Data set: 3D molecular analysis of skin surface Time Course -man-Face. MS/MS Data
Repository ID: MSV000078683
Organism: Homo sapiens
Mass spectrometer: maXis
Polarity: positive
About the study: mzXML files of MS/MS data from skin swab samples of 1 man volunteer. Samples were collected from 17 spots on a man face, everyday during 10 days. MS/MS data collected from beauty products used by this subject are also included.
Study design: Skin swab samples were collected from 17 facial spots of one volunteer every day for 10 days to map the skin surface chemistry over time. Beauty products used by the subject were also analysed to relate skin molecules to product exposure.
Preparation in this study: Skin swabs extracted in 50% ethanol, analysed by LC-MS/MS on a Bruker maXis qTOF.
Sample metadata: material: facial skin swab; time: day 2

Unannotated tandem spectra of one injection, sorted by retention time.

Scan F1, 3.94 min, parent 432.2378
119.087   26; 136.110   27; 137.007   23; 164.112   21; 171.079   23; 173.115   25; 203.167   24; 275.164   23; 311.230   27; 432.240   100

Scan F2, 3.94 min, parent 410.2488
141.089   60; 175.032   37; 233.124   39; 262.152   39; 281.068   40; 327.101   55; 365.212   44; 373.247   41; 408.170   45; 410.252   100

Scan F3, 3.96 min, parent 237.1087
77.095   25; 151.859   16; 152.837   15; 174.985   16; 195.093   27; 195.917   28; 210.194   27; 235.095   21; 235.134   17; 237.108   100

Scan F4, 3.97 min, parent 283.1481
181.160   45; 201.181   44; 219.134   37; 224.073   43; 235.089   47; 243.102   38; 262.104   56; 281.125   43; 281.173   44; 283.151   100

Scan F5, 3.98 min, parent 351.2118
116.059   15; 163.114   11; 175.106   11; 194.921   11; 221.136   18; 225.072   15; 233.906   11; 241.766   12; 349.201   27; 351.214   100

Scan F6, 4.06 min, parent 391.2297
113.077   48; 163.842   48; 176.063   47; 200.893   51; 201.135   59; 203.123   92; 231.120   79; 281.957   48; 373.229   100; 374.228   51

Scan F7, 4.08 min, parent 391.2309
109.106   37; 129.086   37; 205.158   51; 228.131   46; 245.145   39; 282.234   39; 373.222   100; 374.226   61; 389.195   94; 389.269   38

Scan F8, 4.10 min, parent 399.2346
113.015   11; 123.046   11; 215.131   11; 251.162   12; 271.122   13; 276.129   11; 287.934   12; 397.161   13; 397.202   11; 399.236   100

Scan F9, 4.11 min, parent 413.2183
105.067   31; 141.070   31; 149.061   41; 200.157   31; 275.161   37; 311.919   38; 319.216   34; 379.235   31; 411.201   39; 413.217   100

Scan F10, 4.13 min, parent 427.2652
111.052   24; 115.062   34; 147.080   23; 217.159   35; 226.778   23; 377.118   36; 379.014   31; 396.366   25; 425.203   27; 427.267   100

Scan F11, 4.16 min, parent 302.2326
76.907   54; 130.087   66; 133.069   57; 214.907   67; 243.155   77; 245.172   83; 254.063   54; 265.183   51; 300.113   69; 302.228   100

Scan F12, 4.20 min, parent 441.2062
90.926   10; 109.066   11; 166.086   12; 171.100   12; 219.075   11; 237.815   10; 240.892   11; 267.144   11; 367.117   10; 441.210   100

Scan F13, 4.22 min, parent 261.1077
143.108   5; 149.898   5; 155.064   5; 184.051   4; 237.086   5; 241.129   5; 243.229   5; 246.246   4; 259.111   8; 261.110   100

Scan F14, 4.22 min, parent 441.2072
357.728   10; 369.887   10; 372.241   9; 390.263   11; 422.859   13; 423.276   12; 438.287   10; 439.237   10; 439.309   10; 441.211   100

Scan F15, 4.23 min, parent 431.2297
111.048   46; 122.096   52; 161.102   59; 207.144   46; 261.100   51; 318.118   47; 333.082   45; 413.219   100; 414.223   56; 429.155   44

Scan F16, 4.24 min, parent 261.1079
136.003   6; 162.008   6; 193.858   6; 197.114   13; 210.188   7; 234.079   7; 239.020   7; 251.120   8; 259.210   6; 261.110   100

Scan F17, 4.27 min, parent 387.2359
152.099   25; 191.143   28; 247.037   26; 247.203   33; 259.176   32; 271.167   26; 279.313   30; 341.114   43; 385.254   32; 387.239   100

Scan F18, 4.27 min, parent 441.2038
129.088   16; 157.098   13; 191.028   12; 214.058   12; 224.151   13; 269.149   14; 297.042   13; 404.110   13; 439.250   13; 441.209   100

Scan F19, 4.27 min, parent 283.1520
91.114   33; 108.091   38; 204.187   48; 209.079   32; 249.153   33; 257.245   36; 259.080   31; 263.142   37; 281.178   32; 283.152   100

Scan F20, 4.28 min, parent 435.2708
191.080   18; 293.202   21; 317.139   17; 343.275   21; 377.222   24; 402.164   19; 433.185   17; 433.246   34; 433.252   35; 435.275   100

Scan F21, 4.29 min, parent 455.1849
105.065   13; 117.073   13; 120.083   18; 143.077   15; 145.100   13; 149.061   18; 330.182   14; 421.268   17; 453.297   24; 455.186   100

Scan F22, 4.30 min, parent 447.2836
155.069   77; 173.023   79; 221.080   94; 257.056   79; 261.131   100; 284.136   87; 319.148   81; 391.243   94; 424.128   91; 445.311   87

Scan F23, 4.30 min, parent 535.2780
124.077   81; 133.094   59; 184.072   74; 241.117   61; 263.161   61; 289.171   59; 313.167   62; 437.247   65; 474.229   71; 535.273   100

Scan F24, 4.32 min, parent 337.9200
135.078   65; 174.206   79; 223.930   68; 287.103   100; 294.761   75; 299.117   63; 299.286   65; 305.176   91; 335.177   56; 337.922   61

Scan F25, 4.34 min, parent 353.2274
116.059   4; 118.083   6; 171.040   4; 217.062   4; 241.067   4; 272.148   4; 282.140   4; 351.167   4; 351.206   12; 353.228   100

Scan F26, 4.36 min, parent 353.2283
171.105   7; 193.088   6; 207.789   5; 218.934   5; 286.176   6; 293.137   4; 319.184   5; 323.085   5; 351.210   23; 353.229   100

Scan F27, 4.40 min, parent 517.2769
191.083   63; 200.069   63; 220.004   78; 245.139   62; 265.141   76; 269.080   65; 289.167   66; 470.266   62; 471.175   65; 515.248   100

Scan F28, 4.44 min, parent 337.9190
199.800   44; 279.093   45; 294.154   53; 300.869   44; 319.255   45; 320.237   43; 335.061   55; 336.183   44; 336.254   41; 337.917   100

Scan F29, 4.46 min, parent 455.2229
97.034   3; 125.094   4; 126.040   3; 201.127   3; 227.128   3; 239.127   21; 239.160   3; 300.831   3; 401.171   3; 455.225   100

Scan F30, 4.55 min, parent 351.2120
156.968   25; 188.074   37; 208.007   27; 233.206   24; 268.917   24; 294.181   25; 302.165   27; 349.201   68; 349.245   29; 351.216   100

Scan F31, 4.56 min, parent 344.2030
190.943   75; 236.109   79; 246.140   80; 266.702   100; 274.923   79; 287.195   87; 298.189   75; 301.166   80; 310.199   71; 325.201   98

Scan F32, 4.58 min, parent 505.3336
185.059   15; 215.061   14; 287.997   23; 331.217   13; 355.127   15; 441.250   14; 443.276   13; 453.860   13; 476.255   25; 505.332   100

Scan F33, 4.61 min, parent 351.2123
105.065   17; 120.990   16; 124.881   21; 167.098   18; 191.096   16; 249.074   16; 296.232   23; 313.220   17; 349.203   27; 351.211   100

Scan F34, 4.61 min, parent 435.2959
133.103   32; 145.050   28; 196.053   37; 255.231   100; 295.229   26; 353.658   37; 397.170   26; 417.261   26; 433.220   53; 433.263   43

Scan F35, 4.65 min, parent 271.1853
139.914   15; 152.987   12; 199.175   13; 222.942   12; 227.129   15; 229.103   13; 238.958   10; 251.739   16; 269.152   14; 271.189   100

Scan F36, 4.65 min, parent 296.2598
123.042   60; 173.133   58; 187.071   56; 193.116   55; 199.142   72; 233.197   58; 235.104   54; 238.217   100; 251.240   65; 258.254   59

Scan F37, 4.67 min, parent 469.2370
196.879   70; 256.087   80; 286.072   80; 293.182   72; 327.890   76; 334.835   81; 350.228   72; 450.344   78; 462.479   100; 467.273   81

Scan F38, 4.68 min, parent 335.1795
161.054   43; 207.098   32; 210.220   35; 214.906   39; 290.095   35; 314.278   41; 317.224   35; 333.220   38; 333.271   33; 335.181   100

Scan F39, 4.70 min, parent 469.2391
152.075   30; 220.105   25; 239.211   33; 243.115   29; 317.143   21; 363.181   24; 395.202   24; 410.219   24; 467.264   23; 469.243   100

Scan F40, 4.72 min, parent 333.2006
97.989   33; 118.086   29; 164.043   28; 237.058   31; 237.107   32; 288.234   30; 331.153   46; 331.229   32; 331.264   100; 333.203   46

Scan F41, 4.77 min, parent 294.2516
125.097   17; 168.106   15; 183.101   15; 198.132   18; 211.081   32; 214.918   17; 240.144   18; 250.185   17; 276.244   19; 294.252   100

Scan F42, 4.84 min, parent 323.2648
141.905   7; 161.024   8; 171.051   9; 175.072   7; 224.088   7; 250.210   9; 262.215   78; 263.217   14; 289.181   8; 323.265   100

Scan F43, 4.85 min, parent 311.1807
112.023   27; 121.045   30; 132.988   27; 155.109   31; 174.078   25; 181.170   27; 194.129   26; 229.188   24; 309.127   23; 311.183   100

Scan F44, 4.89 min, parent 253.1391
138.032   31; 153.130   32; 157.125   27; 213.930   30; 215.099   25; 216.983   26; 233.921   28; 237.223   29; 251.163   47; 253.142   100

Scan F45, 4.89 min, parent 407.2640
104.045   36; 105.056   32; 187.119   30; 203.184   39; 278.170   34; 294.147   32; 319.212   31; 363.131   30; 405.175   42; 405.254   100

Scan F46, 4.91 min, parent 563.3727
192.978   10; 247.172   10; 259.087   11; 364.247   10; 415.216   10; 427.216   10; 484.728   10; 526.409   10; 561.329   19; 563.373   100

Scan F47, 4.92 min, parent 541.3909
233.177   80; 424.059   75; 453.522   81; 454.158   73; 463.721   78; 484.171   78; 489.480   86; 498.998   80; 500.479   100; 541.396   85

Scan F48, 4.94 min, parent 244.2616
123.117   26; 126.167   13; 127.041   17; 135.058   27; 135.111   18; 136.121   25; 150.101   26; 162.000   29; 205.121   19; 244.261   100

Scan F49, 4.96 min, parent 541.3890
116.873   48; 175.134   72; 233.185   100; 294.242   50; 374.914   49; 415.228   54; 477.290   52; 480.473   49; 508.499   53; 539.291   61

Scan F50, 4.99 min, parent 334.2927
159.118   14; 165.917   16; 189.157   15; 223.097   14; 223.130   16; 248.240   14; 316.286   26; 317.293   23; 332.314   16; 334.295   100

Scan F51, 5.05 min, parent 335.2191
99.878   17; 221.089   23; 223.091   17; 241.244   20; 296.130   18; 299.252   17; 311.708   22; 333.175   28; 333.206   51; 335.220   100

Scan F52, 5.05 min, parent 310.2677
209.117   43; 219.824   46; 225.105   42; 257.800   47; 270.113   44; 275.206   40; 291.193   49; 293.209   44; 308.211   50; 308.270   100

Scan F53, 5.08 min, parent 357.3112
95.083   33; 211.023   36; 211.179   32; 254.110   33; 254.249   83; 255.245   36; 276.201   38; 322.278   40; 341.240   100; 342.312   33

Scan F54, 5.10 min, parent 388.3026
122.158   73; 278.113   65; 284.249   59; 291.134   71; 293.144   71; 315.161   57; 343.209   63; 363.222   57; 370.254   100; 385.227   69

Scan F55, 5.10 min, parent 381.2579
106.954   18; 109.060   25; 183.781   25; 257.165   25; 267.125   18; 340.115   21; 365.243   17; 379.321   19; 379.751   16; 381.260   100

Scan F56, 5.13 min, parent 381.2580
109.093   20; 203.099   22; 337.148   26; 339.154   21; 357.205   27; 363.219   23; 378.282   28; 379.201   23; 379.233   33; 381.256   100

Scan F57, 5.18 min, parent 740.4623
231.120   26; 232.041   30; 323.121   23; 327.155   24; 423.235   23; 436.111   24; 437.194   82; 438.203   100; 439.197   26; 493.089   25

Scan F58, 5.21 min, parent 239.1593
95.083   21; 109.108   22; 125.135   25; 149.132   20; 153.007   22; 163.007   24; 167.142   18; 216.122   18; 237.107   18; 239.162   100

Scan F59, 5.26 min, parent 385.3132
112.086   17; 123.046   12; 147.116   14; 252.197   13; 285.040   15; 350.134   14; 369.305   13; 373.667   17; 383.237   25; 385.315   100

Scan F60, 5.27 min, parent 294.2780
128.059   23; 216.995   20; 237.147   20; 262.255   20; 278.196   20; 278.256   20; 279.160   22; 292.252   23; 292.289   21; 294.279   100

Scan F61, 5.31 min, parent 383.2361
91.127   9; 146.996   8; 164.041   7; 311.170   7; 322.206   7; 367.261   8; 367.883   7; 380.243   10; 381.261   23; 383.241   100

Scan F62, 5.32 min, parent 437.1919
226.130   31; 232.126   29; 252.159   29; 281.102   32; 281.132   31; 333.169   28; 370.093   27; 375.909   33; 435.274   33; 437.187   100

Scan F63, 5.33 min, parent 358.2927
104.072   11; 130.090   12; 295.281   11; 299.169   11; 304.942   14; 343.231   11; 349.271   13; 356.201   13; 356.325   11; 358.294   100

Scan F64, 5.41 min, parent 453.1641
177.052   14; 203.125   10; 219.075   15; 253.105   13; 282.863   13; 284.771   11; 345.003   13; 365.191   10; 451.272   19; 453.168   100

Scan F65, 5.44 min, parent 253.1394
87.993   10; 123.112   14; 181.151   13; 195.098   12; 237.190   10; 238.187   14; 239.143   13; 251.086   16; 251.162   11; 253.141   100

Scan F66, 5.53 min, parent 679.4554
147.111   6; 176.148   6; 358.281   7; 364.228   6; 411.339   6; 433.222   6; 481.250   6; 488.344   6; 676.877   6; 679.460   100

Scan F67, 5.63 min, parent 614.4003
136.917   24; 191.179   22; 197.956   23; 282.279   69; 283.282   23; 300.290   100; 302.289   31; 421.232   23; 505.125   22; 520.294   22

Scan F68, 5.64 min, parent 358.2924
120.088   40; 206.202   36; 209.194   34; 241.225   34; 257.184   34; 293.214   36; 300.275   37; 313.213   35; 340.283   37; 358.292   100

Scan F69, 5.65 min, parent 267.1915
109.872   12; 165.174   27; 190.179   34; 209.197   38; 227.152   30; 228.008   32; 247.234   24; 265.187   78; 267.192   100

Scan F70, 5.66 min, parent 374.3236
147.104   17; 255.231   75; 269.132   22; 289.157   17; 317.143   19; 331.185   18; 337.188   20; 355.184   20; 372.326   27; 374.325   100

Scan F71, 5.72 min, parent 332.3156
111.121   26; 149.054   27; 161.100   31; 183.121   20; 267.271   26; 284.296   23; 298.289   22; 314.308   36; 315.310   22; 332.313   100

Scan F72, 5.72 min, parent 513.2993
135.120   55; 311.122   45; 313.122   44; 333.126   56; 443.298   42; 447.096   57; 453.065   42; 472.095   46; 509.142   52; 513.298   100

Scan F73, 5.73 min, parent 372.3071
130.051   9; 144.100   7; 210.154   8; 266.735   10; 301.242   7; 309.190   8; 311.125   8; 315.246   8; 370.186   8; 372.310   100

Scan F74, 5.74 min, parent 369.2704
127.106   71; 130.049   96; 144.100   57; 147.080   72; 242.240   57; 305.172   63; 311.118   66; 311.160   61; 313.233   100; 352.283   57

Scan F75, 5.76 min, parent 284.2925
122.092   75; 238.181   89; 241.151   93; 265.271   80; 266.294   77; 267.190   98; 269.312   100; 280.865   75; 282.067   75; 282.187   73

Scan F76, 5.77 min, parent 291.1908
205.968   35; 206.251   28; 215.146   25; 238.955   27; 246.940   28; 249.134   31; 275.203   28; 289.174   29; 289.293   26; 291.190   100

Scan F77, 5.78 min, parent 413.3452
127.113   20; 137.021   20; 271.167   17; 282.281   18; 302.296   19; 386.212   19; 396.322   18; 404.150   19; 411.202   17; 413.349   100

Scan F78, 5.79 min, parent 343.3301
177.039   36; 189.039   36; 233.155   31; 241.247   28; 282.278   99; 283.281   30; 296.294   31; 303.151   34; 326.263   30; 343.327   100

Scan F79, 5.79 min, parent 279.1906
157.098   52; 167.111   58; 221.151   57; 223.133   46; 237.193   51; 259.205   46; 263.200   51; 277.170   70; 277.212   88; 279.192   100

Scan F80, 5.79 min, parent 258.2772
109.104   25; 125.097   57; 141.124   28; 152.861   31; 156.117   28; 175.148   26; 193.199   26; 244.298   28; 256.297   100; 258.281   35

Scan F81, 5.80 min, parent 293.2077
121.100   18; 141.153   16; 168.109   23; 193.127   16; 216.058   15; 234.872   17; 275.202   24; 288.785   17; 291.188   29; 293.208   100

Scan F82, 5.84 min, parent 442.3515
324.249   23; 329.156   26; 329.225   26; 333.144   26; 369.179   26; 371.814   24; 376.303   20; 402.108   25; 439.770   35; 442.352   100

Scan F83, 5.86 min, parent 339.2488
111.075   36; 181.122   32; 183.104   31; 210.899   35; 267.219   36; 337.108   67; 337.169   33; 337.199   34; 337.228   53; 339.250   100

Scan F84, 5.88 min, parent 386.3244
123.081   7; 130.051   10; 135.004   10; 201.833   7; 322.311   11; 327.254   13; 333.155   8; 384.294   7; 384.322   7; 386.327   100

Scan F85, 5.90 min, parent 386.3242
137.126   11; 151.095   12; 243.233   10; 263.068   11; 306.278   13; 317.201   19; 337.671   13; 346.109   12; 384.310   20; 386.326   100

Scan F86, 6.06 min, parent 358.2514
97.075   29; 142.936   28; 209.091   30; 288.718   27; 297.282   27; 316.208   29; 346.157   33; 355.164   44; 356.149   100; 356.344   31

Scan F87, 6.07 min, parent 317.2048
149.061   61; 273.186   56; 282.291   65; 290.180   53; 294.072   52; 299.196   100; 299.319   96; 301.120   67; 301.214   89; 315.189   95

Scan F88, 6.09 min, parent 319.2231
106.049   13; 115.941   16; 192.864   16; 203.144   15; 273.185   22; 299.203   37; 300.201   19; 301.213   40; 317.208   46; 319.222   100

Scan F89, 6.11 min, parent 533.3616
221.169   6; 262.919   6; 278.947   6; 351.214   6; 399.174   11; 402.220   6; 463.152   6; 530.333   9; 531.360   8; 533.367   100

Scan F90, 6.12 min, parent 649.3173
297.245   74; 308.155   37; 331.207   20; 379.224   22; 399.185   31; 409.272   23; 529.371   45; 530.375   26; 569.437   26; 649.321   100

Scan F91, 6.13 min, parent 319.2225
171.133   23; 242.811   19; 249.072   19; 256.250   23; 277.172   19; 295.220   18; 299.296   19; 302.222   19; 317.334   22; 319.222   100

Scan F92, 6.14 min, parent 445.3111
144.052   14; 274.214   16; 299.155   9; 316.208   15; 331.182   15; 358.244   7; 372.187   15; 377.188   14; 443.268   16; 445.311   100

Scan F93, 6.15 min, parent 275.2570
152.077   26; 161.096   44; 202.867   25; 203.105   94; 221.115   100; 221.163   31; 222.120   48; 222.144   25; 265.141   33; 273.144   26

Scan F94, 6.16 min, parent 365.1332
171.021   15; 177.026   16; 209.799   18; 243.170   14; 281.118   17; 286.844   16; 300.171   21; 325.731   16; 361.426   18; 365.136   100

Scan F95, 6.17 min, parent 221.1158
106.077   42; 121.060   42; 129.063   49; 133.066   55; 161.099   43; 179.105   71; 188.088   55; 193.116   51; 203.110   44; 221.115   100

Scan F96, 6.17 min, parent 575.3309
229.004   21; 237.229   21; 299.161   100; 300.162   35; 319.187   20; 371.312   25; 387.245   23; 399.192   21; 523.285   21; 573.010   21

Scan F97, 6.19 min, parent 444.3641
123.126   9; 180.052   9; 212.155   10; 232.129   9; 265.216   9; 288.924   9; 375.219   10; 430.179   9; 441.276   10; 444.365   100

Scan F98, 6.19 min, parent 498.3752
236.148   25; 269.279   26; 270.699   19; 353.135   23; 395.152   23; 434.201   23; 443.217   22; 480.343   23; 496.261   23; 498.374   100

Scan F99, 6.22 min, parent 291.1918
175.109   28; 189.055   26; 239.239   25; 250.897   32; 257.194   29; 270.008   30; 271.228   45; 271.853   16; 289.173   38; 291.194   100

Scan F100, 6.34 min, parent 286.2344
124.057   35; 199.212   32; 211.203   35; 217.183   33; 243.117   24; 271.226   29; 279.952   22; 283.869   30; 284.238   23; 284.332   100

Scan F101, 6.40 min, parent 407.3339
133.081   66; 144.933   34; 196.251   37; 227.186   35; 236.167   36; 264.160   34; 293.219   33; 339.159   100; 339.246   40; 341.163   34

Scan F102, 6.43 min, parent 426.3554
129.077   14; 139.035   17; 178.930   13; 228.204   13; 303.734   15; 309.292   17; 337.189   16; 367.292   14; 424.272   18; 426.358   100

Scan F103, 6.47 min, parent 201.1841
100.915   10; 103.074   13; 111.075   7; 115.077   8; 117.089   25; 125.101   8; 131.106   7; 145.123   10; 190.135   8; 201.185   100

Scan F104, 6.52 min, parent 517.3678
161.110   21; 259.125   21; 331.174   23; 350.183   21; 377.222   21; 420.484   26; 463.289   20; 485.292   18; 514.959   19; 517.367   100

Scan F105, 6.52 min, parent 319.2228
82.986   21; 205.186   15; 208.935   15; 225.204   16; 277.142   15; 279.220   14; 301.209   69; 303.230   28; 317.209   38; 319.225   100

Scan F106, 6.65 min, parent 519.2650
212.985   7; 254.141   7; 385.266   8; 453.216   15; 453.763   7; 468.289   18; 468.802   9; 516.310   8; 517.371   8; 519.264   100

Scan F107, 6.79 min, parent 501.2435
115.969   41; 123.926   39; 149.129   35; 226.956   45; 255.234   51; 397.277   36; 456.213   43; 497.802   90; 498.311   72; 501.241   100

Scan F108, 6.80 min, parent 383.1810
75.946   4; 117.988   6; 160.045   4; 271.154   4; 290.177   4; 340.934   5; 351.208   5; 360.326   5; 381.246   6; 383.183   100

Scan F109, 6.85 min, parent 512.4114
133.095   12; 257.246   17; 301.272   42; 327.207   18; 451.380   20; 495.391   100; 496.386   22; 509.300   16; 509.787   14; 512.418   65

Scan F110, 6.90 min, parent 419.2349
301.218   18; 309.202   36; 350.890   17; 351.206   18; 351.247   100; 352.252   16; 354.345   19; 367.213   16; 387.748   18; 401.283   15

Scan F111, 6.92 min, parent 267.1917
112.855   16; 113.092   22; 120.018   21; 130.876   22; 154.200   23; 155.064   22; 202.164   25; 229.218   7; 265.294   15; 267.189   100

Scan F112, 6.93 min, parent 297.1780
86.024   12; 100.993   10; 123.112   10; 158.962   10; 255.072   12; 279.230   11; 281.279   10; 295.203   11; 295.230   13; 297.179   100

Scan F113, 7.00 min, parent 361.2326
120.920   14; 121.030   17; 158.969   10; 185.073   11; 275.094   11; 295.117   13; 297.169   13; 341.673   11; 359.246   15; 361.232   100

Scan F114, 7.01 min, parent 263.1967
83.959   12; 84.994   28; 102.035   39; 107.004   23; 163.111   26; 178.078   32; 224.207   24; 261.110   30; 261.150   38; 263.198   100

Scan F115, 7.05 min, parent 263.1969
190.162   21; 235.131   19; 240.199   26; 242.866   22; 245.971   9; 259.118   20; 261.121   20; 261.250   25; 263.198   100

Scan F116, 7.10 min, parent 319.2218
165.976   8; 206.194   5; 253.108   5; 258.158   5; 276.205   5; 279.159   6; 281.242   5; 294.939   5; 317.206   36; 319.224   100

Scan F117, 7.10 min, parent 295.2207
121.100   74; 121.879   72; 149.129   97; 185.154   69; 205.194   77; 213.081   95; 215.175   79; 251.201   82; 257.191   59; 293.202   100

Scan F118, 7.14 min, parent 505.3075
106.950   13; 193.157   13; 210.116   15; 298.175   13; 465.216   12; 465.248   15; 466.221   19; 498.297   24; 502.387   27; 505.312   100
